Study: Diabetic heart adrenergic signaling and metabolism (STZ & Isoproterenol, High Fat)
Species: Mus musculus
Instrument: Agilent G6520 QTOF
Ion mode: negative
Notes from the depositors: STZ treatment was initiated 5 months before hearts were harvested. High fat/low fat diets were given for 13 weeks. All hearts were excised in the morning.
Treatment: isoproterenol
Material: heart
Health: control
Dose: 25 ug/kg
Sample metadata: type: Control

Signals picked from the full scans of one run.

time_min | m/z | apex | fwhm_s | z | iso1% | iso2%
11.72 | 199.059 | 8.4e2 | 10 | - | - | -
11.74 | 247.046 | 1.1e3 | 9 | - | - | -
11.77 | 153.020 | 1.2e3 | 14 | - | - | -
11.79 | 862.429 | 9.1e2 | 12 | - | - | -
11.79 | 230.959 | 8.4e2 | 12 | - | - | -
11.80 | 283.043 | 1.2e3 | 15 | - | - | -
11.82 | 172.996 | 3.5e3 | 11 | - | - | -
11.82 | 110.064 | 1.4e3 | 12 | - | - | -
11.82 | 208.972 | 1.1e3 | 12 | - | - | -
11.82 | 263.042 | 1.0e3 | 22 | - | - | -
11.87 | 188.968 | 1.7e3 | 13 | - | - | -
11.87 | 262.859 | 1.2e3 | 40 | - | - | -
11.87 | 246.922 | 9.0e2 | 11 | - | - | -
11.89 | 272.816 | 7.9e2 | 19 | - | - | -
11.90 | 793.536 | 9.2e2 | 59 | - | - | -
11.92 | 862.438 | 1.2e3 | 8 | - | - | -
11.97 | 336.795 | 8.3e2 | 7 | - | - | -
11.98 | 260.867 | 9.5e2 | 21 | - | - | -
12.00 | 172.947 | 2.4e3 | 83 | - | - | -
12.00 | 887.515 | 1.0e3 | 17 | - | - | -
12.00 | 197.795 | 9.0e2 | 11 | - | - | -
12.05 | 156.981 | 1.8e3 | 11 | - | - | -
12.05 | 212.864 | 1.1e3 | 10 | - | - | -
12.07 | 282.237 | 1.2e3 | 64 | - | - | -
12.08 | 248.961 | 1.1e3 | 62 | - | - | -
12.10 | 222.872 | 9.2e2 | 6 | - | - | -
12.12 | 233.034 | 1.0e3 | 15 | - | - | -
12.13 | 196.897 | 8.1e2 | 14 | - | - | -
12.15 | 819.550 | 8.8e2 | 29 | - | - | -
12.15 | 238.990 | 8.5e2 | 9 | - | - | -
12.17 | 75.003 | 8.3e2 | 8 | - | - | -
12.18 | 381.067 | 3.5e3 | 11 | 1 | 20 | -
12.18 | 156.990 | 2.5e3 | 7 | - | - | -
12.18 | 225.082 | 2.1e3 | 10 | - | - | -
12.18 | 278.041 | 2.0e3 | 6 | - | - | -
12.18 | 192.973 | 1.6e3 | 9 | - | - | -
12.18 | 380.070 | 1.2e3 | 9 | - | - | -
12.18 | 117.009 | 9.2e2 | 7 | - | - | -
12.20 | 288.792 | 8.0e2 | 10 | - | - | -
12.23 | 155.036 | 1.2e3 | 10 | - | - | -
12.23 | 264.028 | 1.0e3 | 5 | - | - | -
12.23 | 280.829 | 9.9e2 | 68 | - | - | -
12.23 | 334.798 | 9.4e2 | 26 | - | - | -
12.25 | 203.091 | 3.0e3 | 11 | - | - | -
12.25 | 241.046 | 1.7e3 | 11 | - | - | -
12.25 | 336.793 | 1.1e3 | 21 | - | - | -
12.27 | 216.087 | 1.2e3 | 14 | - | - | -
12.27 | 188.890 | 9.3e2 | 17 | - | - | -
12.28 | 310.778 | 1.3e3 | 14 | - | - | -
12.28 | 442.116 | 1.3e3 | 108 | - | - | -
12.28 | 286.792 | 1.0e3 | 41 | - | - | -
12.28 | 368.740 | 1.0e3 | 13 | - | - | -
12.28 | 765.492 | 8.3e2 | 19 | - | - | -
12.32 | 252.052 | 2.2e3 | 21 | - | - | -
12.32 | 260.867 | 1.1e3 | 13 | - | - | -
12.35 | 282.987 | 1.6e3 | 9 | - | - | -
12.35 | 170.996 | 1.3e3 | 10 | - | - | -
12.35 | 152.985 | 8.9e2 | 9 | - | - | -
12.37 | 378.088 | 1.1e3 | 8 | - | - | -
12.37 | 288.789 | 1.1e3 | 74 | - | - | -
12.37 | 280.832 | 9.9e2 | 7 | - | - | -
12.38 | 181.017 | 3.8e3 | 40 | - | - | -
12.38 | 110.891 | 3.4e3 | 109 | - | - | -
12.38 | 342.812 | 1.1e3 | 16 | - | - | -
12.38 | 196.908 | 9.7e2 | 12 | - | - | -
12.38 | 421.208 | 9.2e2 | 45 | - | - | -
12.40 | 354.762 | 8.7e2 | 18 | - | - | -
12.40 | 860.457 | 8.4e2 | 49 | - | - | -
12.40 | 221.014 | 8.2e2 | 9 | - | - | -
12.42 | 174.044 | 1.0e3 | 11 | - | - | -
12.42 | 192.946 | 1.0e3 | 12 | - | - | -
12.42 | 864.540 | 9.3e2 | 25 | - | - | -
12.42 | 765.501 | 8.9e2 | 28 | - | - | -
12.43 | 219.018 | 1.4e3 | 38 | - | - | -
12.45 | 386.710 | 8.2e2 | 7 | - | - | -
12.47 | 310.783 | 1.6e3 | 11 | - | - | -
12.47 | 146.091 | 1.2e3 | 25 | - | - | -
12.47 | 243.062 | 8.5e2 | 20 | - | - | -
12.48 | 179.045 | 4.2e3 | 11 | - | - | -
12.48 | 204.901 | 3.6e3 | 132 | - | - | -
12.48 | 836.410 | 1.2e3 | 54 | - | - | -
12.48 | 187.989 | 9.3e2 | 12 | - | - | -
12.48 | 205.064 | 9.2e2 | 6 | - | - | -
12.48 | 325.013 | 9.1e2 | 8 | - | - | -
12.48 | 334.802 | 8.7e2 | 11 | - | - | -
12.48 | 426.695 | 8.1e2 | 26 | - | - | -
12.50 | 203.963 | 1.3e3 | 8 | - | - | -
12.50 | 203.045 | 1.2e3 | 24 | - | - | -
12.50 | 187.987 | 1.1e3 | 10 | - | - | -
12.50 | 384.020 | 9.8e2 | 8 | - | - | -
12.52 | 359.976 | 2.1e3 | 10 | - | - | -
12.52 | 324.000 | 2.0e3 | 10 | - | - | -
12.52 | 233.973 | 1.6e3 | 9 | - | - | -
12.52 | 214.858 | 1.4e3 | 56 | - | - | -
12.52 | 308.028 | 1.4e3 | 9 | - | - | -
12.52 | 344.002 | 1.0e3 | 10 | - | - | -
12.52 | 354.765 | 8.9e2 | 6 | - | - | -
12.53 | 361.974 | 1.4e3 | 8 | - | - | -
12.53 | 212.862 | 1.3e3 | 105 | - | - | -
12.55 | 195.039 | 3.4e3 | 11 | - | - | -
